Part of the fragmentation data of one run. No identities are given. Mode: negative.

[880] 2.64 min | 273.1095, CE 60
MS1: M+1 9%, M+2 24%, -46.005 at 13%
    79.9559 | 24
    80.9636 | 28
    96.8758 | 25
    98.0233 | 100

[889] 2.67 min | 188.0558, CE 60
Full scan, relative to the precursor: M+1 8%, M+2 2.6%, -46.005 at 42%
    58.0284 | 10
    61.9869 | 100
    72.0439 | 17
    79.9557 | 27
    85.0277 | 5
    85.9282 | 5
    87.9236 | 7
    88.0391 | 4
    88.9621 | 4
    99.9243 | 28
    100.9244 | 6
    103.9188 | 8
    108.1478 | 5
    124.8897 | 7
    141.8670 | 26
    141.8775 | 5

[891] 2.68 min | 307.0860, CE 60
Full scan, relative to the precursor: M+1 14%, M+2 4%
    57.0332 | 5
    67.9661 | 4
    79.9558 | 54
    80.9637 | 100
    87.9239 | 5
    272.2048 | 4

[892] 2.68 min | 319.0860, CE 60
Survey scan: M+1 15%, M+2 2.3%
    61.9868 | 7
    79.9559 | 31
    80.9638 | 100
    122.0355 | 5
    164.1350 | 5
    174.9045 | 4
    194.8167 | 4
    210.8303 | 4
    262.7039 | 5

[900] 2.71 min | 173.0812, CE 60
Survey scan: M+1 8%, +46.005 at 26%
    57.0331 | 100
    57.1832 | 39
    66.0922 | 36
    99.9242 | 95
    124.3587 | 36

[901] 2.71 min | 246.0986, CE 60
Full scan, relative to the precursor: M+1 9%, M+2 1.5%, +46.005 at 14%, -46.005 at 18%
    61.9869 | 23
    79.9560 | 100
    80.9638 | 22
    98.0231 | 21
    186.0405 | 26

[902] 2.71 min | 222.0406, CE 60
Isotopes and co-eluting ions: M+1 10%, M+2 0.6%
    61.9868 | 5
    65.0016 | 6
    79.9560 | 24
    80.9637 | 5
    91.0175 | 100
    102.9312 | 4
    104.0492 | 9
    107.0361 | 20
    108.0445 | 32
    113.0512 | 4
    131.0365 | 23
    132.0447 | 35
    133.0481 | 4
    160.0396 | 50

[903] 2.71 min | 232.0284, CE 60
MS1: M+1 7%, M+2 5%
    59.0124 | 8
    66.0334 | 43
    79.9559 | 100
    80.9638 | 32
    82.0283 | 36
    85.0281 | 44
    94.0284 | 63
    99.9243 | 12
    103.9188 | 7
    124.0392 | 11
    131.0609 | 8
    150.1633 | 8

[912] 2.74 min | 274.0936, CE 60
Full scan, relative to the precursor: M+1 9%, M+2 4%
    58.0283 | 37
    71.0124 | 26
    79.9559 | 100
    80.9637 | 45
    89.9589 | 28
    174.0883 | 25

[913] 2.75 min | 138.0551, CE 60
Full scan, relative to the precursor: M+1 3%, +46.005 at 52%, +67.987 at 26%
    53.4790 | 61
    54.2195 | 62
    57.1775 | 66
    78.3510 | 65
    88.7119 | 66
    92.3399 | 85
    92.3449 | 100
    116.8206 | 63

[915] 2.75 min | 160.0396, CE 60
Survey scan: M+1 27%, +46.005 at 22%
    59.0124 | 6
    61.9869 | 100
    92.9271 | 6
    131.0360 | 8
    156.0938 | 6

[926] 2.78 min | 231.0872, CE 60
    59.0124 | 24
    66.0335 | 12
    79.9560 | 100
    80.9638 | 42
    83.8718 | 10
    85.0280 | 67
    94.0283 | 25
    99.9243 | 26
    200.0173 | 11

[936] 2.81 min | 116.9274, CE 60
    99.9244 | 100
    100.9245 | 9
    116.9272 | 18

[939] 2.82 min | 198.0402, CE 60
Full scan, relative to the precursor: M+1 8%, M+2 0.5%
    61.9869 | 12
    69.0333 | 2
    81.0205 | 11
    82.0284 | 100
    83.0317 | 3
    114.9499 | 2

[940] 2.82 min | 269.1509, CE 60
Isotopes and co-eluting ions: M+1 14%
    52.9912 | 54
    58.0282 | 71
    79.9557 | 91
    80.9637 | 100
    96.0441 | 73
    96.9584 | 68
    98.0598 | 64
    106.8580 | 56
    144.1810 | 57
    251.8668 | 66

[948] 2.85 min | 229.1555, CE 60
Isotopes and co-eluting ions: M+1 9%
    79.9560 | 100
    80.9636 | 35
    96.9588 | 20
    103.1227 | 17
    186.8669 | 19

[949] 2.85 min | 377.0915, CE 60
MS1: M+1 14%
    51.8964 | 9
    55.9919 | 7
    58.0859 | 7
    61.9868 | 21
    79.9559 | 100
    80.9638 | 84
    85.0281 | 10
    119.9711 | 8
    244.0170 | 9
    260.0104 | 9

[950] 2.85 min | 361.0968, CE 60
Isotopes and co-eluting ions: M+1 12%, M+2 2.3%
    52.0238 | 4
    61.9869 | 19
    79.9559 | 23
    80.9638 | 100
    97.9593 | 5
    305.2036 | 6

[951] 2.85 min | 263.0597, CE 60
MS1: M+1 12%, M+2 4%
    51.4918 | 7
    54.6127 | 10
    60.9145 | 7
    63.1710 | 7
    66.6627 | 7
    79.9558 | 50
    80.9637 | 100
    81.7493 | 9
    87.5945 | 9
    92.3420 | 11
    170.3909 | 9
    205.4195 | 9

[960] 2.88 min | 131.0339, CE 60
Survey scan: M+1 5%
    69.0332 | 10
    87.0438 | 100
    101.0770 | 7
    116.0532 | 9

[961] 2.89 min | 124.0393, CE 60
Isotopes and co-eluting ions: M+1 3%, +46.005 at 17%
    51.1464 | 69
    59.5807 | 65
    92.3439 | 100
    93.0666 | 77

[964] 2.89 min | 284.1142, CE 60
    66.0334 | 17
    79.9559 | 100
    80.9635 | 10
    94.0284 | 43
    96.9586 | 39
    106.0281 | 9
    108.0439 | 40
    138.0550 | 86
    266.2769 | 9

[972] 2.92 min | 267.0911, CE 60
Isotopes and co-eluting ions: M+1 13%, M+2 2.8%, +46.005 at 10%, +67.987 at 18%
    79.9559 | 100
    80.9637 | 34
    94.0286 | 6
    199.8279 | 6
    203.8965 | 6

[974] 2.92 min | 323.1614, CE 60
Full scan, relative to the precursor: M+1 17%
    79.9559 | 51
    80.9637 | 40
    96.9582 | 39
    108.0316 | 25
    122.0471 | 87
    123.0549 | 100
    149.0706 | 31

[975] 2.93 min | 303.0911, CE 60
    58.8424 | 4
    66.0505 | 3
    79.9559 | 37
    80.9638 | 100
    92.3426 | 7
    114.7765 | 3
    124.3983 | 3
    125.5295 | 3
    170.4861 | 3
    223.6009 | 3

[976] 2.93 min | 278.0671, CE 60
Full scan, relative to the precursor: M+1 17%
    62.0164 | 13
    79.9559 | 75
    80.9635 | 71
    131.0368 | 28
    132.0441 | 52
    144.0442 | 62
    145.0518 | 18
    160.0397 | 100
    173.0480 | 22
    174.0550 | 34
    186.0548 | 18

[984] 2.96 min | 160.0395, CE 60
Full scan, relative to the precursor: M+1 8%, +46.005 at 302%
    53.9712 | 14
    61.9868 | 100
    63.9274 | 16
    71.8982 | 17
    131.0366 | 19
    133.9404 | 19

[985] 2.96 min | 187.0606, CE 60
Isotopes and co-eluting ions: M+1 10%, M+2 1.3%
    51.0129 | 2
    59.0122 | 5
    61.9870 | 100
    66.9192 | 3
    71.0488 | 3
    99.9241 | 14
    104.1194 | 3
    116.0490 | 4
    122.8930 | 7
    132.8453 | 3
    141.8672 | 26
    144.0443 | 29
    158.8860 | 3
    159.8771 | 4

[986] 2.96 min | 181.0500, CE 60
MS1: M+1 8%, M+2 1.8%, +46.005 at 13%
    59.0124 | 8
    61.9870 | 100
    66.0333 | 11
    72.9915 | 53
    87.9237 | 75
    92.9185 | 15
    93.0329 | 8
    103.9187 | 7
    104.9267 | 43
    107.0488 | 31
    119.0487 | 10
    123.9451 | 10
    134.0363 | 78
    135.0437 | 37

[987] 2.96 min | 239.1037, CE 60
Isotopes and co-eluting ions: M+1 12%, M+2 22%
    61.9870 | 13
    66.0336 | 67
    76.9436 | 9
    79.9559 | 17
    80.9635 | 10
    101.9236 | 100
    121.0391 | 12

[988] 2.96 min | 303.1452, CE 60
    56.1117 | 3
    58.5828 | 3
    59.0123 | 6
    59.1244 | 3
    62.2240 | 3
    79.9559 | 100
    80.9637 | 64
    92.3421 | 5
    148.7559 | 3
    157.2357 | 4

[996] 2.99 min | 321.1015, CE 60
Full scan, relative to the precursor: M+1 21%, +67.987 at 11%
    61.9866 | 10
    79.9557 | 57
    80.9638 | 100
    96.9588 | 15
    158.9315 | 9
    206.8826 | 9
    280.8719 | 10

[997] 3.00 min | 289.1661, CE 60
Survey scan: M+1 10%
    52.9507 | 5
    57.0332 | 6
    59.0124 | 24
    71.0124 | 6
    79.9560 | 100
    80.9639 | 42

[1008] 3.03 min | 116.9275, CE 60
    99.9244 | 100
    100.9245 | 9
    116.9272 | 15

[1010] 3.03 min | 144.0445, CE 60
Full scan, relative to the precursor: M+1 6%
    98.0280 | 2
    98.1276 | 2
    99.9244 | 3
    101.0593 | 3
    116.0492 | 77
    117.0524 | 4
    144.0443 | 100

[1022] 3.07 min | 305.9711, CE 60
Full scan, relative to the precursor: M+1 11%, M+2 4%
    79.9559 | 14
    80.9637 | 13
    96.9587 | 25
    104.0492 | 4
    118.0287 | 12
    119.0488 | 6
    131.0364 | 7
    132.0442 | 23
    134.0600 | 10
    142.0287 | 4
    144.0445 | 20
    146.0239 | 4
    147.0315 | 35
    158.0233 | 2
    159.0313 | 11
    160.0393 | 100
    161.0428 | 7
    162.0548 | 9
    202.9667 | 7
    215.9745 | 10

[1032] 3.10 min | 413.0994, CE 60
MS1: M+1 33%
    79.9558 | 100
    80.9637 | 50
    118.0286 | 24
    124.1090 | 22
    134.0593 | 26
    147.0315 | 33
    160.0392 | 40
    162.0549 | 28
    236.0126 | 25
    390.2505 | 21

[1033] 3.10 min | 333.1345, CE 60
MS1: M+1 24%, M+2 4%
    69.9642 | 5
    79.9561 | 51
    80.9638 | 66
    81.0332 | 100
    95.0482 | 7
    96.9586 | 9
    116.0492 | 8
    152.9404 | 6

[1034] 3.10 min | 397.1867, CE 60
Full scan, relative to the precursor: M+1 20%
    56.0423 | 15
    61.9869 | 100
    65.9007 | 15
    79.9561 | 28
    80.9637 | 27
    257.1551 | 30
    292.3017 | 23

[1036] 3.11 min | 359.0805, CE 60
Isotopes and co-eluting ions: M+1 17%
    61.9867 | 8
    79.9561 | 52
    80.9637 | 100
    110.0987 | 7
    126.0674 | 6
    186.9893 | 7
    314.1550 | 7

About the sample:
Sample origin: Rattus norvegicus
Acquired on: Thermo Q Exactive Orbitrap
This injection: material: feces; health: healthy control; treatment: normal saline (control); sample source: normal saline; concentration: 0.90%; chromatography: Reversed phase; ACQUITY UPLC HSS T3 (100 x 2.1mm, 1.8um)
Data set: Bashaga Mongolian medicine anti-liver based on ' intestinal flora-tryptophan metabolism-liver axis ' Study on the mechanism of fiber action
